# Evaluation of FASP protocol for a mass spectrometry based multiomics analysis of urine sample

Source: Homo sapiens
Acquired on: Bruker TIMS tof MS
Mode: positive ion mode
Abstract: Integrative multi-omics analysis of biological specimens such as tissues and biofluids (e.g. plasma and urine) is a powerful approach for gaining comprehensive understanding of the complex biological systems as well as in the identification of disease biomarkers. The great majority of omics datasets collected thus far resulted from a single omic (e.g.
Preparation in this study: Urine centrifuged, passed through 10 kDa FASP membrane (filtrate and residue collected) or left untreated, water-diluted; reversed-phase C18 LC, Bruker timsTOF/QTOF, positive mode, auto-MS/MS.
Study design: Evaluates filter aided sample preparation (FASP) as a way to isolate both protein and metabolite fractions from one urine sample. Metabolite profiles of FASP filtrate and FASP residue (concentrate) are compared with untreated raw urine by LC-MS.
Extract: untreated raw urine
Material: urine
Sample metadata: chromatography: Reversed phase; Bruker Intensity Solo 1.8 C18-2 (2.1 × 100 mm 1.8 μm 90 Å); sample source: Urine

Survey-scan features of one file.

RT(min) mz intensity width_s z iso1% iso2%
4.95 789.331 2.4e3 5 2 87 -
4.95 304.146 2.3e3 7 - - -
4.95 254.098 2.2e3 4 - - -
4.95 270.104 2.1e3 5 - - -
4.95 268.162 1.9e3 6 - - -
4.95 366.134 1.9e3 4 - - -
4.96 150.027 5.0e3 5 - - -
4.96 262.161 4.7e3 6 1 22 -
4.96 199.079 4.4e3 24 - - -
4.96 515.141 3.7e3 4 1 17 -
4.96 67.028 3.5e3 5 - - -
4.96 224.088 3.4e3 5 - - -
4.97 436.179 5.1e3 6 1 28 -
4.97 531.136 4.6e3 4 1 16 -
4.97 55.028 3.5e3 6 - - -
4.97 269.146 2.8e3 6 - - -
4.97 895.219 2.7e3 3 - - -
4.97 433.138 2.5e3 4 - - -
4.97 363.206 1.9e3 4 - - -
4.98 357.124 6.7e3 5 1 21 -
4.98 342.160 3.0e3 6 1 25 -
4.98 339.113 2.4e3 6 1 28 -
4.98 271.125 2.0e3 4 - - -
4.99 220.060 3.3e3 8 - - -
4.99 547.131 2.2e3 5 - - -
4.99 338.082 1.9e3 5 - - -
4.99 429.166 1.9e3 3 - - -
5.00 130.048 6.5e3 7 - - -
5.00 375.218 5.7e3 5 1 25 -
5.00 267.130 5.3e3 4 1 16 -
5.00 69.007 4.7e3 7 - - -
5.00 155.054 4.4e3 5 - - -
5.00 334.156 4.2e3 6 1 19 -
5.00 420.143 4.1e3 5 1 19 -
5.00 252.086 3.4e3 6 1 24 -
5.00 205.030 2.9e3 6 - - -
5.00 289.171 2.9e3 4 - - -
5.00 316.128 2.7e3 5 - - -
5.00 53.012 2.6e3 6 - - -
5.00 282.115 2.5e3 5 - - -
5.00 70.039 2.4e3 3 - - -
5.00 432.239 1.9e3 5 - - -
5.00 299.156 1.9e3 6 - - -
5.01 281.145 4.7e3 5 1 25 -
5.01 468.188 4.7e3 5 1 22 -
5.01 61.039 3.9e3 14 - - -
5.01 456.718 3.2e3 5 2 49 -
5.01 313.171 2.7e3 8 - - -
5.01 376.086 6.6e3 5 1 17 -
5.01 269.109 5.9e3 5 - - -
5.01 329.166 5.6e3 5 1 18 -
5.01 300.138 3.2e3 4 2 33 -
5.01 255.141 2.9e3 5 - - -
5.01 283.124 2.7e3 8 - - -
5.01 307.060 2.1e3 4 - - -
5.01 743.328 1.9e3 5 3 115 -
5.01 302.082 1.8e3 5 - - -
5.01 231.077 1.8e3 6 - - -
5.02 724.321 5.0e3 4 3 122 -
5.02 184.094 3.9e3 6 1 21 -
5.02 55.053 2.3e3 6 - - -
5.02 210.109 2.1e3 8 - - -
5.02 133.047 1.9e3 5 - - -
5.03 239.097 5.5e3 7 1 19 -
5.03 274.160 3.8e3 5 1 16 -
5.03 303.187 3.7e3 5 - - -
5.03 389.124 2.7e3 5 1 39 -
5.03 651.216 2.7e3 3 1 41 -
5.03 85.027 2.6e3 6 - - -
5.03 531.196 2.0e3 3 - - -
5.04 320.091 2.0e3 5 - - -
5.04 263.092 2.0e3 4 - - -
5.04 440.207 1.9e3 6 - - -
5.05 209.125 8.0e3 5 1 16 -
5.05 664.247 6.2e3 5 1 30 -
5.05 331.090 4.9e3 5 - - -
5.05 209.089 4.7e3 8 - - -
5.05 374.132 4.5e3 4 - - -
5.05 567.305 2.6e3 8 1 37 -
5.05 330.144 2.1e3 8 - - -
5.05 448.149 1.9e3 5 - - -
5.05 352.098 1.8e3 8 - - -
5.06 149.043 4.7e3 6 - - -
5.06 595.213 3.6e3 4 1 34 -
5.06 336.117 3.4e3 8 1 15 -
5.06 197.041 2.4e3 6 - - -
5.06 366.127 2.2e3 7 - - -
5.06 112.074 2.1e3 6 - - -
5.06 148.110 2.0e3 5 - - -
5.06 247.071 2.0e3 7 - - -
5.06 182.115 1.9e3 6 - - -
5.06 379.117 1.8e3 8 - - -
5.07 42.033 3.2e3 5 - - -
5.07 277.081 2.4e3 7 - - -
5.07 332.107 2.2e3 5 - - -
5.07 94.063 2.1e3 6 - - -
5.08 171.085 4.6e3 14 - - -
5.08 333.101 4.0e3 4 1 32 -
5.08 372.171 3.6e3 6 1 20 -
5.08 350.120 3.5e3 6 - - -
5.08 271.103 3.4e3 5 - - -
5.08 156.062 3.1e3 6 - - -
5.08 733.281 3.0e3 4 1 44 -
5.08 229.093 2.6e3 6 - - -
5.08 192.063 2.5e3 8 - - -
5.08 146.058 1.9e3 6 - - -
5.08 296.156 1.8e3 6 - - -
5.09 349.134 6.9e3 5 - - -
5.09 355.081 6.1e3 5 1 24 -
5.09 664.224 4.6e3 3 1 50 -
5.09 230.078 3.2e3 5 - - -
5.09 331.123 3.1e3 5 - - -
5.10 203.078 8.4e3 5 - - -
5.10 324.096 7.4e3 5 1 23 -
5.10 332.130 6.7e3 4 1 22 -
5.10 91.053 5.4e3 7 - - -
5.10 462.129 4.8e3 5 1 28 -
5.10 200.125 4.0e3 6 - - -
5.10 278.065 3.4e3 5 - - -
5.10 260.055 2.8e3 4 - - -
5.10 218.135 2.7e3 7 - - -
5.10 328.098 2.1e3 5 - - -
5.10 718.271 2.0e3 5 - - -
5.12 77.037 8.7e3 7 - - -
5.12 276.176 7.5e3 5 1 16 -
5.12 649.236 4.9e3 3 1 23 -
5.12 182.078 3.9e3 5 - - -
5.12 383.125 3.9e3 5 1 30 -
5.12 242.073 3.0e3 5 1 18 -
5.12 366.171 2.8e3 6 - - -
5.12 338.166 2.6e3 3 - - -
5.12 482.159 2.2e3 5 - - -
5.12 369.124 2.2e3 5 - - -
5.12 275.066 2.1e3 7 - - -
5.12 65.038 2.1e3 8 - - -
5.12 319.169 1.8e3 8 - - -
5.12 114.064 1.8e3 10 - - -
5.13 229.115 9.7e3 7 1 12 -
5.13 434.137 8.6e3 4 1 26 -
5.13 285.140 7.9e3 4 1 17 -
5.13 53.001 6.1e3 7 - - -
5.13 350.096 4.5e3 5 1 15 -
5.13 79.053 4.4e3 6 - - -
5.13 385.166 4.1e3 6 1 20 -
5.13 243.167 3.5e3 5 - - -
5.13 93.068 3.0e3 6 - - -
5.13 332.075 2.6e3 6 - - -
5.13 222.075 2.6e3 10 - - -
5.13 74.014 2.4e3 5 - - -
5.13 238.104 2.2e3 11 - - -
5.13 339.063 2.0e3 10 - - -
5.13 173.126 1.9e3 4 - - -
5.13 266.066 1.8e3 7 - - -
5.13 735.993 1.8e3 7 3 126 -
5.14 251.096 7.0e3 5 1 12 -
5.14 398.143 3.6e3 4 - - -
5.14 290.175 3.2e3 2 - - -
5.14 282.115 2.9e3 4 - - -
5.14 362.150 2.7e3 7 1 20 -
5.14 204.062 2.5e3 8 - - -
5.14 278.109 2.1e3 7 - - -
5.15 661.791 4.8e3 5 2 71 -
5.15 163.084 3.3e3 5 - - -
5.15 254.135 2.9e3 4 - - -
5.15 269.145 2.2e3 4 - - -
5.15 404.116 1.8e3 5 - - -
5.16 305.080 7.5e3 5 1 11 -
5.16 293.145 7.2e3 4 1 15 -
5.16 334.155 4.3e3 5 1 18 -
5.16 580.202 3.7e3 4 1 27 -
5.16 288.176 3.0e3 6 - - -
5.16 109.074 1.9e3 4 - - -
5.16 317.080 1.8e3 4 - - -
5.17 316.218 9.3e3 4 1 25 -
5.17 176.068 3.6e3 5 - - -
5.17 320.177 3.2e3 5 - - -
5.17 135.089 2.1e3 5 - - -
5.17 587.174 2.0e3 4 - - -
5.17 344.175 1.9e3 4 - - -
5.17 633.791 1.8e3 4 2 94 -
5.18 375.134 4.5e3 6 - - -
5.18 144.063 2.3e3 4 - - -
5.18 244.077 2.0e3 5 - - -
5.19 301.073 7.2e3 4 - - -
5.19 375.182 6.8e3 5 1 28 -
5.19 211.104 6.0e3 5 1 19 -
5.19 169.033 5.4e3 4 - - -
5.19 262.088 4.9e3 5 1 12 -
5.19 297.140 4.7e3 3 - - -
5.19 81.032 4.6e3 8 - - -
5.19 137.043 4.0e3 5 - - -
5.19 269.109 3.4e3 9 1 23 -
5.19 261.084 3.0e3 10 - - -
5.19 310.123 2.5e3 8 - - -
5.19 317.093 2.3e3 6 - - -
5.19 417.119 1.9e3 6 - - -
5.19 342.113 1.8e3 4 - - -
5.19 290.076 1.8e3 7 - - -
5.19 169.131 1.7e3 4 - - -
5.20 180.009 9.8e3 4 - - -
